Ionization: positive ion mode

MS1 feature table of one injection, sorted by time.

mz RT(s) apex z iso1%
112.091 990 2.0e1 - -
742.635 990 1.9e1 - -
100.514 990 1.7e1 - -
602.512 991 4.9e1 - -
574.480 991 3.4e1 - -
749.477 991 2.3e1 - -
136.025 991 1.8e1 - -
338.322 991 1.7e1 - -
662.603 991 5.0e1 - -
637.589 991 3.1e1 - -
498.467 991 2.4e1 - -
682.658 991 2.3e1 - -
726.611 991 1.3e1 - -
549.467 992 3.3e1 - -
105.958 992 1.3e1 - -
141.989 992 1.2e1 - -
624.593 992 5.6e1 - -
591.515 992 4.6e1 - -
562.487 992 4.5e1 - -
641.530 992 3.1e1 - -
215.121 992 2.8e1 - -
399.277 992 2.2e1 - -
532.446 992 2.0e1 - -
733.578 992 1.6e1 - -
503.369 992 1.1e1 - -
597.562 993 2.9e1 - -
555.524 993 2.4e1 - -
754.648 993 1.7e1 - -
627.502 993 2.5e1 - -
1199.655 993 2.4e1 - -
573.472 993 2.3e1 - -
703.604 993 2.3e1 - -
304.962 993 2.1e1 - -
685.588 993 2.0e1 - -
508.890 993 1.1e1 - -
577.488 994 3.2e1 - -
643.518 994 2.7e1 - -
533.445 994 1.7e1 - -
630.546 994 4.6e1 - -
581.545 994 4.6e1 - -
595.544 994 4.3e1 - -
617.524 994 4.0e1 - -
273.159 994 3.9e1 - -
661.431 994 2.9e1 - -
182.190 994 2.8e1 - -
715.585 994 1.9e1 - -
786.618 994 1.2e1 - -
516.402 994 8.1e0 - -
568.523 995 5.1e1 - -
623.577 995 3.6e1 - -
710.616 995 2.1e1 - -
501.322 995 1.6e1 - -
588.502 995 5.1e1 - -
672.586 995 3.5e1 - -
520.436 995 3.0e1 - -
684.593 995 2.9e1 - -
654.552 995 2.2e1 - -
391.268 995 1.3e1 - -
511.457 995 1.2e1 - -
185.112 995 1.1e1 - -
660.581 996 5.6e1 - -
487.334 996 2.8e1 - -
469.904 996 2.1e1 - -
144.987 996 5.5e1 - -
658.552 996 3.9e1 - -
600.496 996 3.1e1 - -
494.420 996 2.0e1 - -
197.973 996 1.6e1 - -
471.326 996 1.4e1 - -
702.818 996 1.0e1 - -
630.532 997 4.5e1 - -
581.528 997 4.3e1 - -
615.526 997 3.1e1 - -
430.881 997 2.5e1 - -
399.280 997 3.1e1 - -
677.617 997 2.7e1 - -
401.914 997 2.5e1 - -
665.421 997 1.2e1 - -
570.432 997 1.2e1 - -
747.689 997 1.1e1 - -
265.952 998 5.7e1 - -
607.530 998 4.9e1 - -
579.514 998 3.9e1 - -
441.274 998 3.4e1 - -
508.453 998 2.3e1 - -
680.673 998 1.9e1 - -
144.982 999 5.7e1 - -
686.600 999 3.5e1 - -
546.451 999 2.6e1 - -
571.533 999 1.6e1 - -
552.500 999 5.3e1 1 56
616.525 999 5.0e1 - -
649.592 999 3.7e1 - -
628.525 999 3.6e1 - -
702.623 999 3.0e1 - -
610.568 1000 4.3e1 - -
589.507 1000 2.7e1 - -
546.460 1000 2.5e1 - -
496.442 1000 2.1e1 - -
102.132 1000 3.5e1 - -
551.488 1000 2.7e1 - -
629.516 1000 2.6e1 - -
659.559 1001 3.3e1 - -
560.466 1001 2.8e1 - -
102.094 1001 2.2e1 - -
383.263 1001 1.7e1 - -
691.399 1001 9.7e0 - -
540.505 1001 4.6e1 - -
678.620 1001 4.6e1 - -
576.494 1001 4.4e1 - -
609.557 1001 4.1e1 - -
647.574 1001 3.7e1 - -
677.608 1001 2.1e1 - -
740.606 1001 1.9e1 - -
103.960 1001 1.8e1 - -
522.459 1002 3.5e1 - -
583.566 1002 2.0e1 - -
557.431 1002 1.1e1 - -
604.533 1002 5.6e1 - -
279.154 1002 5.0e1 - -
706.663 1002 3.1e1 - -
500.491 1002 1.7e1 - -
586.485 1003 2.8e1 - -
601.489 1003 2.5e1 - -
616.106 1003 2.2e1 - -
602.518 1003 4.1e1 - -
624.150 1003 3.8e1 - -
512.483 1003 2.5e1 - -
515.331 1003 2.3e1 - -
509.435 1003 2.1e1 - -
457.288 1003 2.0e1 - -
766.681 1003 1.5e1 - -
579.528 1004 3.5e1 - -
700.608 1004 2.8e1 - -
573.466 1004 2.4e1 - -
570.545 1004 1.9e1 - -
685.589 1004 1.4e1 - -
566.828 1004 1.2e1 - -
392.263 1004 5.5e1 - -
588.499 1004 5.4e1 - -
612.132 1004 5.1e1 - -
607.541 1004 4.9e1 - -
371.295 1004 3.5e1 - -
643.522 1004 3.3e1 - -
597.575 1004 3.0e1 - -
631.552 1004 2.7e1 - -
146.984 1004 2.6e1 - -
561.474 1004 2.5e1 - -
613.128 1004 2.3e1 - -
469.899 1004 2.1e1 - -
693.546 1004 1.7e1 - -
593.520 1005 5.0e1 - -
615.093 1005 3.1e1 - -
229.131 1005 2.9e1 - -
304.956 1005 2.6e1 - -
535.445 1005 2.1e1 - -
821.457 1005 1.1e1 - -
406.312 1005 9.1e0 - -
621.562 1005 4.5e1 - -
658.578 1005 4.4e1 - -
550.487 1005 4.4e1 - -
688.604 1005 3.4e1 - -
682.586 1005 3.2e1 - -
572.463 1005 3.0e1 - -
355.269 1005 2.7e1 - -
362.906 1005 2.5e1 - -
717.624 1005 2.3e1 - -
603.505 1006 4.2e1 - -
567.512 1006 3.7e1 - -
666.628 1006 3.5e1 - -
577.496 1006 3.3e1 - -
526.495 1006 2.9e1 - -
215.118 1006 2.8e1 - -
508.439 1006 2.4e1 - -
182.192 1006 2.3e1 - -
760.681 1006 1.8e1 - -
511.463 1006 1.5e1 - -
186.148 1006 1.4e1 - -
617.084 1006 1.0e1 - -
623.573 1006 4.3e1 - -
642.540 1006 3.2e1 - -
684.595 1006 2.4e1 - -
756.653 1006 1.9e1 - -
259.148 1006 1.3e1 - -
530.809 1006 1.1e1 - -
157.089 1006 1.0e1 - -
593.529 1007 4.2e1 - -
273.154 1007 4.1e1 - -
619.543 1007 3.7e1 - -
430.881 1007 3.0e1 - -
569.539 1007 2.8e1 - -
544.441 1007 1.5e1 - -
331.188 1007 1.4e1 - -
692.636 1007 4.9e1 - -
674.597 1007 4.4e1 - -
565.500 1007 3.6e1 - -
575.486 1007 3.4e1 - -
532.448 1007 2.8e1 - -
496.454 1007 1.8e1 - -
136.022 1007 1.3e1 - -
661.573 1008 4.3e1 - -
631.533 1008 4.2e1 - -
645.548 1008 4.2e1 - -
732.638 1008 2.7e1 1 41
589.508 1008 2.7e1 - -
533.445 1008 2.1e1 - -
538.492 1008 4.9e1 - -
638.602 1008 4.7e1 - -
129.990 1008 3.8e1 - -
722.642 1008 3.6e1 - -
563.476 1008 3.2e1 - -
613.490 1008 2.4e1 - -
514.502 1008 1.1e1 - -
660.590 1009 5.3e1 - -
605.524 1009 4.8e1 - -
535.463 1009 2.5e1 - -
149.025 1009 2.4e1 - -
383.254 1009 1.5e1 - -
124.088 1009 8.1e0 - -
595.534 1009 4.5e1 - -
182.188 1009 3.1e1 - -
677.600 1009 2.7e1 - -
585.448 1009 2.2e1 - -
551.497 1010 3.6e1 - -
537.474 1010 2.6e1 - -
572.482 1010 2.2e1 - -
675.608 1010 2.0e1 - -
511.450 1010 1.6e1 - -
554.523 1010 5.0e1 - -
546.451 1010 3.4e1 - -
684.576 1010 2.7e1 - -
641.523 1010 2.4e1 - -
714.630 1010 2.2e1 - -
301.139 1010 1.4e1 - -
690.624 1011 4.0e1 - -
215.121 1011 3.0e1 - -
597.450 1011 1.9e1 - -
605.849 1011 1.5e1 - -
422.296 1011 1.3e1 - -
648.588 1011 5.7e1 - -
577.504 1011 4.2e1 - -
229.136 1011 3.2e1 - -
590.520 1012 5.2e1 - -
630.535 1012 5.1e1 - -
688.602 1012 4.5e1 - -
591.513 1012 4.1e1 - -
540.503 1012 4.1e1 - -
619.388 1012 1.6e1 - -
486.488 1012 1.2e1 - -
647.554 1012 4.7e1 - -
704.638 1012 3.6e1 - -
259.138 1012 1.4e1 - -
469.898 1013 2.5e1 - -
508.896 1013 1.4e1 - -
595.542 1013 5.0e1 - -
656.552 1013 3.4e1 - -
563.487 1013 2.9e1 - -
796.685 1013 1.0e1 - -
576.506 1014 5.0e1 - -
605.528 1014 4.7e1 - -
718.635 1014 3.5e1 - -
574.489 1014 3.0e1 - -
702.642 1014 3.0e1 - -
217.101 1014 2.5e1 - -
662.596 1014 5.2e1 - -
393.272 1014 4.6e1 - -
588.494 1014 4.5e1 - -
649.579 1014 4.3e1 - -
633.557 1014 4.3e1 - -
631.529 1014 3.9e1 - -
567.526 1014 3.7e1 - -
661.587 1014 3.2e1 - -
569.531 1014 2.9e1 - -
700.618 1014 2.7e1 - -
667.616 1014 2.4e1 - -
654.623 1014 2.3e1 - -
583.426 1014 1.4e1 - -
257.126 1014 1.3e1 - -
538.484 1015 5.3e1 - -
652.599 1015 4.7e1 - -
645.547 1015 4.0e1 - -
589.502 1015 3.6e1 - -
628.520 1015 3.2e1 - -
521.434 1015 2.0e1 - -
653.635 1015 1.6e1 - -
392.268 1015 1.4e1 - -
658.559 1015 5.3e1 - -
676.607 1015 5.1e1 - -
619.527 1015 4.3e1 - -
659.571 1015 2.8e1 - -
553.502 1015 2.7e1 - -
542.513 1015 2.5e1 - -
401.907 1015 2.3e1 - -
678.606 1016 5.2e1 - -
554.519 1016 4.5e1 - -
538.122 1016 4.1e1 - -
542.081 1016 3.8e1 - -
671.566 1016 3.6e1 - -
544.449 1016 2.4e1 - -
541.088 1016 5.5e1 - -
538.133 1016 4.2e1 - -
690.611 1016 3.8e1 - -
673.581 1016 3.1e1 - -
546.455 1016 2.9e1 - -
599.468 1016 2.4e1 - -
543.074 1016 2.0e1 - -
756.662 1016 2.0e1 - -
673.822 1016 1.0e1 - -
550.482 1017 4.9e1 - -
539.491 1017 2.7e1 - -
520.444 1017 2.7e1 - -
573.456 1017 2.6e1 - -
498.465 1017 2.1e1 - -
514.508 1017 1.5e1 - -
528.517 1017 1.5e1 - -
170.096 1017 1.0e1 - -
664.600 1017 5.6e1 - -
603.498 1017 3.2e1 - -
182.187 1017 3.2e1 - -
522.471 1017 3.1e1 - -
575.479 1017 2.8e1 - -
726.628 1017 1.9e1 - -
519.428 1017 1.5e1 - -
554.384 1017 1.5e1 - -
531.451 1017 9.1e0 - -
158.965 1018 5.6e1 - -
129.993 1018 3.9e1 - -
537.868 1018 1.6e1 - -
675.608 1018 3.7e1 - -
655.538 1018 3.2e1 - -
532.451 1018 2.9e1 - -
535.460 1018 2.9e1 - -
619.547 1019 4.5e1 - -
551.489 1019 3.8e1 - -
577.488 1019 3.3e1 - -
492.423 1019 1.4e1 - -
662.583 1019 5.5e1 - -
550.488 1019 5.2e1 - -
637.579 1019 4.2e1 - -
589.490 1019 3.5e1 - -
750.661 1019 1.8e1 - -
495.430 1019 1.0e1 - -
666.625 1020 4.7e1 - -
661.573 1020 3.8e1 - -
744.652 1020 2.6e1 - -
624.578 1020 5.4e1 - -
579.518 1020 3.8e1 - -
533.427 1020 2.1e1 - -
470.431 1020 1.2e1 - -
663.597 1021 3.8e1 - -
521.446 1021 2.2e1 - -
508.897 1021 1.0e1 - -
581.525 1021 4.8e1 - -
427.258 1021 4.1e1 - -
732.659 1021 3.6e1 - -
469.892 1022 2.8e1 - -
391.269 1022 2.8e1 - -
304.964 1022 2.8e1 - -
542.517 1022 2.5e1 - -
697.595 1022 5.6e1 - -
609.563 1022 4.7e1 - -
588.493 1022 4.2e1 - -
362.909 1022 2.8e1 - -
514.491 1022 1.6e1 - -
631.542 1023 4.4e1 - -
621.386 1023 4.3e1 - -
821.478 1023 3.0e1 - -
558.449 1023 1.9e1 - -
605.523 1024 5.6e1 - -
442.279 1024 4.1e1 - -
627.500 1024 2.9e1 - -
556.539 1024 2.7e1 - -
677.413 1024 1.8e1 - -
602.511 1024 5.6e1 - -
652.607 1024 5.6e1 - -
716.635 1024 3.5e1 - -
954.534 1024 2.5e1 - -
619.391 1024 2.5e1 - -
894.402 1024 2.0e1 - -
1027.436 1024 1.8e1 - -
574.489 1025 5.4e1 - -
524.479 1025 4.4e1 - -
565.501 1025 4.2e1 - -
720.649 1025 3.7e1 - -
893.414 1025 3.7e1 - -
563.485 1025 3.2e1 - -
494.431 1025 3.1e1 - -
570.424 1025 3.1e1 - -
555.537 1025 2.1e1 - -
536.123 1025 1.3e1 - -
591.505 1025 4.9e1 - -
933.434 1025 3.6e1 - -
561.474 1025 2.7e1 - -
703.627 1025 2.3e1 - -
670.573 1026 4.3e1 - -
587.476 1026 3.4e1 - -
401.917 1026 3.2e1 - -
759.640 1026 1.9e1 - -
631.534 1026 5.4e1 - -
628.517 1026 5.3e1 - -
